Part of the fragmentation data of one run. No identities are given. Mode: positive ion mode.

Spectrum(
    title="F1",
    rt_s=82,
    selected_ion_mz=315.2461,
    mass_to_charge=[117.8435,126.9861,159.0646,162.9168,192.9511,207.1743,209.9528,213.1650,226.1557,230.2492,248.9014,262.8621,277.1309,282.9406,288.9493,295.9374,297.0442,313.2102,313.3088],
    relInt=[59,61,49,57,48,54,51,43,51,51,56,63,49,51,64,37,46,100,44]
)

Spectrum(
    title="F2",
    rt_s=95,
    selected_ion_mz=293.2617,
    mass_to_charge=[94.1289,94.8910,102.0889,112.1114,119.9434,131.9709,134.1143,140.1051,142.1212,158.1200,160.1322,161.1366,174.9918,193.9721,209.9584,229.1846,235.0468,239.9525,251.1600,254.0946,255.2694,258.8900,258.9797,273.2157,274.2171,275.2262,275.9760,276.9452,286.0720,287.7159,291.1447,291.1923,291.2534,291.7018],
    relInt=[7,6,7,6,5,7,7,10,17,18,100,6,7,6,9,6,6,5,5,5,7,5,6,26,12,8,5,6,6,5,6,5,5,5]
)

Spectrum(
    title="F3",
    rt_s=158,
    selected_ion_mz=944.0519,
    mass_to_charge=[300.9454,364.8442,423.7144,604.9000,672.8562,707.0421,725.9904,734.3934,741.0402,825.8163,827.3378,885.5784],
    relInt=[77,74,100,74,79,91,74,70,92,87,68,100]
)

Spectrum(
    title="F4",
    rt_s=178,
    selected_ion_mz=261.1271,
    mass_to_charge=[100.9343,107.0796,123.1191,134.9220,134.9636,139.0365,140.0448,140.9929,166.9975,167.1106,181.9823,189.0141,190.0629,191.0653,195.1794,196.9233,198.0697,200.0909,204.0305,205.1745,215.1973,218.0611,219.1466,228.0475,235.1933,236.2074,236.9384,241.0171,243.1779,245.1878,246.0281,254.9771,257.1017,259.1162,259.2025],
    relInt=[62,72,89,79,71,61,100,85,80,74,71,69,74,71,66,75,61,77,61,80,66,82,61,71,75,71,71,75,62,77,74,75,98,97,85]
)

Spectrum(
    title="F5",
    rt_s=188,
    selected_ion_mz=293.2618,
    mass_to_charge=[96.0808,102.0888,110.9893,135.1161,140.1072,142.1231,158.1135,160.1335,161.1343,188.1121,198.9358,227.1349,227.9512,231.1102,233.1077,242.1023,247.0933,251.1221,258.2917,263.9791,269.0688,272.8745,273.0717,273.2177,286.1319,291.1153,291.1483,291.1971,291.2280],
    relInt=[7,18,9,7,7,17,6,100,15,8,6,6,6,6,6,7,7,6,6,6,8,8,6,31,6,6,6,6,6]
)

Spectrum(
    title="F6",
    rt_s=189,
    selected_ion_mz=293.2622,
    mass_to_charge=[67.0127,67.0241,80.0142,113.9432,119.0886,123.0420,124.1147,130.1193,140.1131,142.1249,143.1270,157.0135,157.9723,158.1164,160.1329,161.1360,162.1380,164.9265,171.1098,192.0925,203.1759,213.0922,219.1112,220.1373,235.1322,245.1173,247.0464,249.2026,254.0689,263.1426,273.2165,274.2214,275.2021,291.1225,291.1502,291.1991],
    relInt=[8,9,9,8,9,8,8,8,8,14,7,9,7,15,100,29,13,9,8,10,7,8,8,11,8,8,8,10,9,8,20,9,8,9,15,9]
)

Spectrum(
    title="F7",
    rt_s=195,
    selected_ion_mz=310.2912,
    mass_to_charge=[60.9557,139.0060,161.1288,181.0575,199.0173,199.0653,217.0721,222.0722,227.0602,232.1823,235.0835,240.0945,245.0690,245.1396,250.8638,251.1601,265.0860,269.0136,269.0690,293.6795,298.0771,308.2301],
    relInt=[59,45,42,46,42,58,46,62,54,44,54,49,100,44,59,51,45,65,47,41,45,66]
)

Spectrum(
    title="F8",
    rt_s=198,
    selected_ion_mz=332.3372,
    mass_to_charge=[107.0878,109.0298,113.9665,132.1012,135.0815,139.1092,151.1138,160.9873,163.0665,182.9631,186.9351,189.0843,189.9311,196.1698,199.1856,207.1083,213.1706,248.1954,249.0141,251.0086,259.1013,267.0492,270.0946,270.2057,270.2815,271.2837,272.0633,289.1046,300.6898,300.8382,307.2038,310.0419,313.2662,330.0480,330.2418,330.3001],
    relInt=[25,30,29,38,28,26,41,26,32,28,33,95,31,30,49,26,35,34,26,37,37,26,34,44,100,32,33,30,30,26,25,32,33,25,26,22]
)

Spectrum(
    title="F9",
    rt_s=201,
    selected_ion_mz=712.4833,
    mass_to_charge=[107.0342,122.0794,135.0006,155.0650,236.9815,245.0116,254.0152,260.9524,288.9219,304.2815,306.2977,326.2655,326.9235,327.2798,345.1762,367.1885,396.9329,397.1074,401.7961,404.0120,406.1904,408.5033,409.0222,409.1610,410.1636,411.1599,421.0806,427.1734,438.1982,439.2025,488.8573,525.8361,529.1902,536.8058,571.0266,577.5155],
    relInt=[6,7,5,4,6,5,6,5,5,9,5,4,5,6,5,5,6,4,4,4,5,4,5,100,29,10,5,7,9,6,5,6,5,8,5,5]
)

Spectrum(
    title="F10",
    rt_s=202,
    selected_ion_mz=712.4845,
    mass_to_charge=[134.9983,156.0800,195.1710,235.1322,266.7730,282.2380,289.1080,325.8669,326.2645,326.8896,366.8075,397.4644,406.0863,408.8655,409.1613,409.4249,410.1638,411.1705,437.1994,438.2026,451.1706,492.9218,552.4998,567.9169,581.6398,591.9147,609.1790,610.3729,622.9318,659.4686,669.9791],
    relInt=[5,8,5,6,5,6,5,6,11,3,6,5,5,5,100,5,34,12,9,6,7,7,6,6,6,5,6,5,5,6,5]
)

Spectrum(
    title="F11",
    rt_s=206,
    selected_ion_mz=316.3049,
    mass_to_charge=[126.1265,134.0856,153.9546,156.0899,161.0908,165.8706,170.0911,188.8633,205.2371,207.8047,213.0777,215.8134,231.9761,243.8763,244.2649,248.1077,249.1837,257.1962,257.2440,262.9232,270.2418,271.8796,275.9032,276.9386,298.0495,300.2518,301.1281,311.8734,314.2429,314.3009,314.3412],
    relInt=[54,42,44,50,62,49,63,49,43,51,73,60,50,48,42,55,43,51,57,52,48,48,63,44,50,60,43,45,54,100,49]
)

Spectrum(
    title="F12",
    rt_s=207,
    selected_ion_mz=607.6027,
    mass_to_charge=[112.0630,122.0971,199.0172,212.0305,214.0517,215.1213,239.9988,256.2670,257.2610,281.2395,286.2672,292.7459,304.2834,305.2200,305.2890,305.8279,306.2854,308.2544,310.2737,326.2657,333.9107,385.1188,397.1511,472.9634,476.9134,517.8192,521.9746,548.4387,549.1984,581.7981,589.1492,589.5646,592.1422],
    relInt=[8,6,5,6,6,6,9,10,8,6,4,7,100,4,44,5,10,5,5,5,5,5,6,5,5,5,5,6,5,5,5,5,5]
)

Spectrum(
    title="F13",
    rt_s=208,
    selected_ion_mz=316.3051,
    mass_to_charge=[92.0882,111.9767,149.0618,181.0200,193.0308,196.9791,199.2222,206.0703,222.8941,223.0011,229.1635,232.9316,233.1534,236.0912,244.2635,247.9824,251.0308,252.1542,255.8833,256.1316,256.8167,257.1930,259.1110,267.1989,270.2753,278.2214,293.9113,296.3380,297.1880,297.3595,304.9901,314.2990],
    relInt=[42,42,57,29,31,41,38,33,63,31,39,32,35,39,34,30,41,29,29,34,29,37,36,32,100,40,45,37,31,42,32,31]
)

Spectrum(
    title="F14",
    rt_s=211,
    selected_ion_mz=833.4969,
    mass_to_charge=[132.9854,199.0312,296.1496,324.0843,335.1552,380.0132,384.9861,387.8019,413.2758,414.3996,418.8708,419.2505,437.1919,437.4948,438.1961,438.2449,438.8817,439.1999,440.2149,453.1713,459.9438,486.8668,494.8938,612.4045,619.2526,628.8599,655.9530,671.4630,680.1158,720.8783,788.0088,790.4401],
    relInt=[4,4,4,4,5,4,4,4,4,4,4,4,100,4,32,7,4,12,5,5,5,4,4,5,5,4,4,5,4,4,4,4]
)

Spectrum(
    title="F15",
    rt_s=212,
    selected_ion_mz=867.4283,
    mass_to_charge=[137.8262,176.0541,213.9236,247.0214,249.8720,303.1201,397.0282,414.9587,437.1990,437.2105,438.1982,441.3025,442.9465,449.4438,452.7948,453.0870,453.1663,454.1688,455.1665,456.1698,458.0044,602.7972,631.2920,665.4343,690.0256,693.2959,695.9755,738.5125],
    relInt=[3,3,3,2,2,4,3,2,2,3,2,3,3,2,4,3,100,39,17,5,2,3,3,3,3,2,3,3]
)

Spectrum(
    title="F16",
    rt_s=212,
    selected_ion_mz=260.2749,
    mass_to_charge=[105.0042,129.9832,160.9874,166.9795,169.0529,178.0529,184.1978,185.9843,188.1040,197.2138,198.9078,213.1445,217.0751,219.1672,224.2447,227.0871,227.2550,233.9165,236.0845,236.1168,242.2468,244.2525,256.2606,256.3074,257.1707,257.2470],
    relInt=[17,22,24,23,21,24,22,20,19,22,20,19,30,18,17,24,26,20,29,42,100,19,91,19,19,20]
)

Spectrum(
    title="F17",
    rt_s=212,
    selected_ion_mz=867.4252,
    mass_to_charge=[135.0006,187.0250,263.9792,276.0818,293.2057,315.3262,317.9673,323.2361,336.2380,343.6810,362.8137,371.0379,420.4605,435.0846,436.4261,436.9291,437.1955,438.1883,453.1687,453.8625,454.1691,455.1678,456.1725,456.3947,575.1945,599.3537,620.0997,664.3930,682.3490,703.2748,716.9160,747.8907,749.7581,804.7008,807.7175,823.0510],
    relInt=[3,2,2,2,2,2,2,2,3,2,2,2,2,2,3,2,3,2,100,3,29,13,6,2,2,2,2,3,2,2,2,4,3,3,2,3]
)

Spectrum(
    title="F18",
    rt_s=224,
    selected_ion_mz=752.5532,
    mass_to_charge=[122.8678,126.0976,238.1593,243.0508,245.7630,262.9815,271.1356,273.0851,305.1327,322.8358,337.2353,338.2372,338.2660,338.2970,339.3280,340.2448,397.1237,413.1130,420.0651,433.3726,437.1260,437.1924,438.1971,439.2037,498.8324,535.6362,538.1395,684.8463,704.0457],
    relInt=[4,5,5,4,4,5,3,4,3,3,13,4,3,4,3,3,4,3,3,4,3,100,27,8,5,4,3,3,3]
)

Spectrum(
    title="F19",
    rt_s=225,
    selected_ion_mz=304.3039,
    mass_to_charge=[93.0702,113.0572,118.0898,122.0823,143.0199,145.1214,153.1337,169.0943,179.0019,211.1421,220.9350,236.0881,241.7434,243.9385,247.1293,255.9348,256.1125,256.2610,257.2696,257.7676,260.1561,264.9661,281.1328,283.9218,285.2039,286.1825,286.2682,297.1434,302.1337,302.2409,302.2725],
    relInt=[44,52,64,69,56,46,90,45,52,45,69,50,43,55,37,52,63,93,77,48,52,94,63,51,58,43,79,52,50,49,100]
)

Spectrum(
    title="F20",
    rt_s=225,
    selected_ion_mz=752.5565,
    mass_to_charge=[127.0309,135.0029,249.1901,250.8574,263.2685,274.9721,278.2015,284.7538,321.9568,337.0958,337.2342,337.3004,338.2419,339.3021,341.2499,343.0505,350.9110,353.9663,355.7353,371.0264,404.2762,417.2675,437.1936,438.1979,439.1991,440.2207,484.8759,573.0254,582.2302,610.6728,639.0542,674.6685,689.8638,694.8685,702.8421,705.0750],
    relInt=[3,6,4,3,3,3,4,3,4,4,15,3,8,3,4,3,4,3,4,4,3,3,100,15,6,3,3,4,3,3,4,3,3,3,3,3]
)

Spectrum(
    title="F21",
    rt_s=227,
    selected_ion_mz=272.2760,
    mass_to_charge=[118.0810,159.0697,160.1326,172.0617,181.9499,184.7760,188.9398,201.0798,206.8993,209.0080,212.1337,212.2333,227.0779,230.9589,242.7311,249.1837,251.7783,254.2491,255.2470,267.8659,270.1864,270.2775],
    relInt=[76,68,63,88,70,100,95,80,88,61,81,64,93,75,71,92,75,64,73,78,66,64]
)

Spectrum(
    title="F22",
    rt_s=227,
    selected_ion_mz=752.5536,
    mass_to_charge=[105.0571,155.1765,260.9167,268.9285,287.9690,313.8898,321.2502,337.2353,338.2397,339.2226,353.2702,375.0456,420.9785,422.9075,432.3207,436.6711,437.0100,437.1285,437.1915,438.1980,439.2002,439.4652,466.8777,471.1563,522.1426,557.0029,587.0790,620.1389,657.8803,675.0196,686.8776,710.8926],
    relInt=[3,4,3,3,3,4,4,11,3,3,3,3,3,3,3,4,3,4,100,38,4,3,3,3,3,3,3,3,3,3,3,3]
)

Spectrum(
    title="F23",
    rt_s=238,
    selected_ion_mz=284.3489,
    mass_to_charge=[81.9767,87.9749,116.0127,116.1048,121.1033,125.0964,135.1194,136.9891,138.0086,139.1093,168.9211,170.1957,172.2062,201.9612,211.0584,219.0142,228.2309,239.8972,242.2543,268.2598],
    relInt=[45,45,62,72,49,64,67,62,71,55,49,73,100,45,46,51,53,47,77,47]
)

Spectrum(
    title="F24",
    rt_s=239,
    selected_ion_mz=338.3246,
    mass_to_charge=[122.0905,170.7879,201.2238,227.0451,235.1322,256.1189,269.1636,276.9453,279.0185,279.2911,303.2968,313.2170,321.8318],
    relInt=[75,100,82,86,68,77,63,63,65,95,72,95,72]
)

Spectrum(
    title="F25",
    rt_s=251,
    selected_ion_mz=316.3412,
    mass_to_charge=[98.0172,114.0961,136.0843,147.0113,148.1110,181.8748,190.9992,202.8469,204.0644,208.0255,214.2350,216.9694,235.9871,237.1223,241.1991,251.1599,257.2471,261.1453,276.9352,277.0279,279.1779,285.0022,288.0708,296.2928,296.3227,297.2921,298.8846,309.2576,314.1753,314.2151,314.3035,314.3587],
    relInt=[12,16,12,17,15,12,15,19,15,12,16,12,12,15,12,12,12,12,12,12,12,12,15,53,17,27,12,12,15,24,100,14]
)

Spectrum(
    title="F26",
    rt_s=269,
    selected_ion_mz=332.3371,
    mass_to_charge=[46.0300,55.9447,99.0680,100.0646,102.0580,104.0704,105.0735,116.0691,122.0816,128.9508,159.0192,173.0051,187.1147,187.9075,214.9112,229.0941,235.0101,252.0183,252.1004,256.1824,258.1766,266.8184,270.1698,273.1805,282.8901,283.2242,284.2924,285.2968,287.8779,288.9287,289.1655,292.8752,317.8679,330.1992,330.2415,330.3000],
    relInt=[8,8,7,7,16,9,9,11,14,7,7,9,7,7,7,8,7,7,9,7,7,7,8,9,8,9,29,8,12,7,9,9,9,12,8,100]
)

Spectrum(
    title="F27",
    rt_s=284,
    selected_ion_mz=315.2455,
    mass_to_charge=[73.9868,128.9531,137.0472,137.1334,138.0108,170.0866,193.7755,204.9352,230.8946,242.9452,248.9577,251.1474,263.2427,269.8658,270.1928,272.0470,274.1870,278.9587,289.8122,296.2925,296.3209,308.9430,313.2137],
    relInt=[34,31,42,42,33,33,50,32,41,42,32,46,39,36,39,37,28,39,49,64,32,33,100]
)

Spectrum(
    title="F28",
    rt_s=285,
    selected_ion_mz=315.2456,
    mass_to_charge=[97.9661,119.9455,172.0565,175.0287,179.1403,218.7579,227.0870,244.8747,256.9856,263.2329,267.0330,271.2828,273.1735,275.1502,293.8976,296.2881,298.7987,299.0636,309.7302,313.2056,313.3472],
    relInt=[35,27,28,26,44,33,27,37,30,30,24,36,29,32,30,33,30,23,30,100,30]
)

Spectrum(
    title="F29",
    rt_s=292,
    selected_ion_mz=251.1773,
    mass_to_charge=[91.9795,107.0859,125.1076,128.9942,129.9674,136.8424,141.0662,141.0898,142.9773,144.1860,149.1129,177.1277,190.9349,207.1000,209.1062,226.9524,227.9365,229.1186,232.0733,237.9568,248.1706],
    relInt=[55,53,65,53,56,62,61,58,73,64,79,67,48,100,58,56,55,67,64,56,55]
)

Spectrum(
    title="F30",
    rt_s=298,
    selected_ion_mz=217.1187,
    mass_to_charge=[98.1021,135.0030,146.9946,154.1202,155.9658,173.8962,179.9883,181.9931,182.0870,199.0623,215.0875,215.1267],
    relInt=[51,58,51,73,53,49,51,42,57,44,100,53]
)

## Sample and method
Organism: Pseudomonas
MS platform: maXis
Preparation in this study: Bacterial cultures extracted with ethyl acetate or methanol; LC-MS on a maXis qTOF.
Extract: ethyl acetate
Data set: Pseudomonas Isolates HumanLung CF
